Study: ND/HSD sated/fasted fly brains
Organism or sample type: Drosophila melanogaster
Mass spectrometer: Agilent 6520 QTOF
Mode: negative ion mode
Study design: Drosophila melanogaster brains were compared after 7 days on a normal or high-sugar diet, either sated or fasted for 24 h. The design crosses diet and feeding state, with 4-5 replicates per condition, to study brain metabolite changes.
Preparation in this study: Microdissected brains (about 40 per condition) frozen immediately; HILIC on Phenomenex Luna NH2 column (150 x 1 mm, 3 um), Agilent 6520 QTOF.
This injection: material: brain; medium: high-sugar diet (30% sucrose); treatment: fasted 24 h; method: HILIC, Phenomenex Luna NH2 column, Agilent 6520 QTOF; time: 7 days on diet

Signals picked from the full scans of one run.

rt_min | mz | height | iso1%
2.06 | 566.548 | 3.2e3 | -
2.06 | 366.336 | 2.7e3 | -
2.06 | 537.511 | 2.5e3 | -
2.08 | 600.520 | 1.9e4 | -
2.08 | 563.551 | 1.6e4 | -
2.08 | 591.582 | 1.4e4 | 48
2.08 | 630.557 | 3.5e3 | -
2.08 | 116.962 | 2.9e3 | -
2.09 | 699.422 | 3.6e3 | -
2.09 | 340.284 | 3.1e3 | -
2.09 | 734.397 | 2.5e3 | 43
2.09 | 699.489 | 2.5e3 | -
2.09 | 314.269 | 2.4e3 | -
2.11 | 628.559 | 8.9e3 | -
2.11 | 603.522 | 3.4e3 | -
2.13 | 564.543 | 1.7e4 | 36
2.13 | 536.511 | 7.2e3 | -
2.13 | 573.491 | 5.0e3 | -
2.13 | 295.246 | 2.2e3 | -
2.14 | 599.527 | 2.1e4 | -
2.14 | 601.522 | 1.3e4 | -
2.14 | 574.489 | 4.3e3 | -
2.16 | 336.327 | 2.5e4 | 29
2.16 | 602.520 | 8.5e3 | -
2.16 | 283.273 | 8.3e3 | -
2.16 | 571.495 | 7.8e3 | -
2.16 | 227.201 | 2.3e3 | -
2.18 | 205.159 | 9.5e4 | 15
2.18 | 300.270 | 1.5e4 | 21
2.18 | 629.557 | 7.8e3 | -
2.18 | 255.236 | 5.3e3 | -
2.18 | 253.217 | 4.4e3 | -
2.18 | 323.233 | 4.1e3 | -
2.18 | 308.294 | 3.3e3 | 34
2.18 | 372.278 | 2.9e3 | -
2.18 | 341.249 | 2.5e3 | -
2.19 | 280.265 | 4.5e5 | 20
2.19 | 278.248 | 5.8e4 | 24
2.19 | 282.277 | 2.8e4 | -
2.19 | 627.558 | 1.8e4 | -
2.19 | 296.259 | 1.2e4 | 24
2.19 | 294.243 | 1.0e4 | -
2.21 | 157.123 | 7.2e3 | 15
2.24 | 254.248 | 8.8e3 | -
2.24 | 424.330 | 8.4e3 | -
2.24 | 445.199 | 3.9e3 | 27
2.24 | 385.179 | 2.4e3 | -
2.28 | 292.228 | 1.0e4 | -
2.28 | 150.933 | 6.6e3 | -
2.28 | 152.930 | 4.9e3 | -
2.28 | 276.233 | 3.0e3 | -
2.28 | 219.175 | 2.9e3 | -
2.28 | 377.221 | 2.4e3 | -
2.29 | 423.326 | 2.3e4 | -
2.29 | 341.247 | 2.3e3 | -
2.33 | 123.012 | 2.6e3 | -
2.43 | 421.155 | 3.2e3 | 28
2.44 | 312.254 | 2.9e3 | -
2.46 | 186.973 | 2.7e3 | -
2.46 | 178.086 | 2.6e3 | -
2.46 | 173.957 | 2.4e3 | -
2.48 | 136.936 | 3.9e3 | -
2.48 | 143.107 | 2.5e3 | 17
2.49 | 171.137 | 2.3e3 | -
2.51 | 311.201 | 8.5e3 | -
2.51 | 409.311 | 3.2e3 | 26
2.54 | 966.000 | 3.4e4 | 94
2.54 | 119.036 | 1.3e4 | 9
2.54 | 999.921 | 1.2e4 | 20
2.54 | 982.992 | 1.1e4 | 20
2.54 | 957.969 | 9.9e3 | 21
2.54 | 1040.038 | 6.5e3 | -
2.54 | 956.974 | 5.9e3 | -
2.54 | 482.327 | 4.3e3 | 42
2.54 | 997.013 | 3.0e3 | 23
2.54 | 1015.984 | 2.8e3 | 37
2.59 | 955.972 | 2.9e4 | -
2.59 | 996.011 | 1.4e4 | -
2.59 | 235.180 | 4.5e3 | -
2.59 | 1033.988 | 3.8e3 | -
2.59 | 151.040 | 2.4e3 | -
2.61 | 820.577 | 9.1e3 | 43
2.61 | 846.595 | 5.4e3 | -
2.63 | 816.573 | 3.0e4 | 50
2.63 | 233.154 | 2.9e4 | 18
2.63 | 842.586 | 1.9e4 | 49
2.63 | 844.598 | 1.6e4 | -
2.63 | 790.557 | 1.2e4 | 51
2.63 | 840.574 | 1.1e4 | 53
2.63 | 814.558 | 1.0e4 | 45
2.63 | 788.543 | 5.4e3 | 48
2.63 | 278.175 | 3.1e3 | -
2.63 | 847.610 | 3.1e3 | 58
2.63 | 303.203 | 2.6e3 | -
2.63 | 764.532 | 2.3e3 | 49
2.63 | 838.558 | 2.3e3 | 59
2.64 | 264.160 | 2.5e4 | 20
2.64 | 401.300 | 2.2e3 | -
2.68 | 578.344 | 2.5e4 | 36
2.68 | 582.349 | 1.1e4 | 31
2.68 | 176.071 | 9.6e3 | -
2.68 | 581.352 | 7.6e3 | -
2.68 | 433.235 | 4.0e3 | 36
2.68 | 435.250 | 3.5e3 | 28
2.68 | 576.328 | 3.3e3 | 35
2.68 | 614.311 | 2.7e3 | 32
2.69 | 552.329 | 2.1e4 | 26
2.69 | 556.324 | 1.0e4 | 28
2.69 | 407.220 | 3.6e3 | 20
2.69 | 528.289 | 3.1e3 | 26
2.69 | 409.235 | 2.7e3 | 19
2.69 | 478.291 | 2.4e3 | 36
2.69 | 588.299 | 2.3e3 | -
2.71 | 526.314 | 2.2e3 | -
2.74 | 564.343 | 1.9e4 | 39
2.74 | 346.175 | 2.4e3 | -
2.76 | 192.067 | 2.3e3 | -
2.84 | 728.560 | 9.6e5 | 42
2.84 | 726.545 | 6.7e5 | 44
2.84 | 756.590 | 3.9e4 | 47
2.84 | 754.574 | 3.1e4 | 48
2.84 | 768.553 | 6.7e3 | 51
2.84 | 772.581 | 4.4e3 | 41
2.86 | 742.539 | 1.0e6 | 43
2.86 | 702.542 | 4.9e4 | 41
2.86 | 770.568 | 1.2e4 | 44
2.86 | 698.512 | 1.0e4 | 47
2.86 | 724.526 | 6.4e3 | 52
2.86 | 277.217 | 4.5e3 | -
2.88 | 740.523 | 6.9e5 | 44
2.88 | 738.507 | 3.2e5 | 44
2.88 | 736.491 | 5.2e4 | 46
2.88 | 700.526 | 1.7e4 | 42
2.88 | 720.505 | 1.1e4 | 42
2.88 | 279.233 | 1.0e4 | -
2.89 | 714.507 | 4.5e5 | 41
2.89 | 716.522 | 3.8e5 | 39
2.89 | 712.492 | 1.7e5 | 42
2.89 | 734.475 | 8.4e3 | 44
2.89 | 281.250 | 3.9e3 | -
2.91 | 688.492 | 4.6e4 | 41
2.91 | 686.475 | 2.2e4 | -
2.91 | 710.476 | 8.8e3 | 53
2.91 | 662.474 | 3.3e3 | 35
2.93 | 660.461 | 6.0e3 | 39
2.99 | 580.339 | 4.1e3 | 41
2.99 | 635.410 | 3.6e3 | 62
3.04 | 473.306 | 7.1e3 | 37
3.04 | 280.264 | 6.2e3 | -
3.06 | 611.397 | 5.0e3 | 37
3.08 | 687.544 | 7.9e4 | 41
3.11 | 661.525 | 1.4e4 | 34
3.11 | 685.527 | 7.9e3 | 55
3.11 | 583.365 | 6.2e3 | 37
3.16 | 659.512 | 5.4e4 | 41
3.18 | 555.335 | 6.7e3 | 34
3.21 | 657.497 | 1.4e4 | 39
3.23 | 631.481 | 2.4e4 | 41
3.26 | 629.467 | 3.2e3 | 43
3.31 | 715.521 | 2.9e3 | -
3.33 | 327.265 | 1.6e4 | 20
3.33 | 611.488 | 2.6e3 | 44
3.36 | 279.038 | 2.6e3 | -
3.44 | 466.329 | 1.7e4 | 27
3.46 | 480.308 | 3.2e4 | 27
3.46 | 800.543 | 1.8e4 | 49
3.46 | 786.564 | 1.8e4 | 42
3.46 | 784.548 | 1.2e4 | 54
3.49 | 666.059 | 3.3e3 | 42
3.51 | 478.293 | 1.0e5 | 26
3.51 | 798.528 | 1.4e4 | 48
3.51 | 796.512 | 6.8e3 | 50
3.51 | 281.249 | 4.8e3 | 20
3.53 | 774.527 | 8.9e3 | 47
3.53 | 500.274 | 3.2e3 | 39
3.54 | 772.513 | 1.0e4 | 48
3.56 | 770.503 | 4.5e3 | 49
3.58 | 476.278 | 1.1e5 | 27
3.58 | 279.233 | 5.1e3 | -
3.58 | 498.260 | 3.5e3 | 32
3.59 | 452.277 | 2.7e4 | 25
3.63 | 474.262 | 2.6e4 | 26
3.66 | 349.241 | 2.3e3 | 29
3.68 | 450.262 | 5.9e4 | 24
3.68 | 253.218 | 3.8e3 | -
3.68 | 472.244 | 2.4e3 | -
3.73 | 365.236 | 2.4e3 | 29
3.74 | 395.247 | 6.2e3 | -
3.76 | 335.226 | 6.4e3 | -
3.78 | 421.227 | 2.0e4 | 27
3.78 | 466.313 | 3.8e3 | 39
3.79 | 439.273 | 4.8e3 | 27
3.79 | 479.482 | 3.1e3 | 51
3.79 | 483.299 | 2.9e3 | 35
3.81 | 465.304 | 1.1e4 | -
3.81 | 351.221 | 7.3e3 | 24
3.84 | 321.210 | 1.3e4 | 22
3.84 | 488.289 | 3.8e3 | -
3.84 | 659.247 | 3.1e3 | 42
3.86 | 485.283 | 5.2e5 | 30
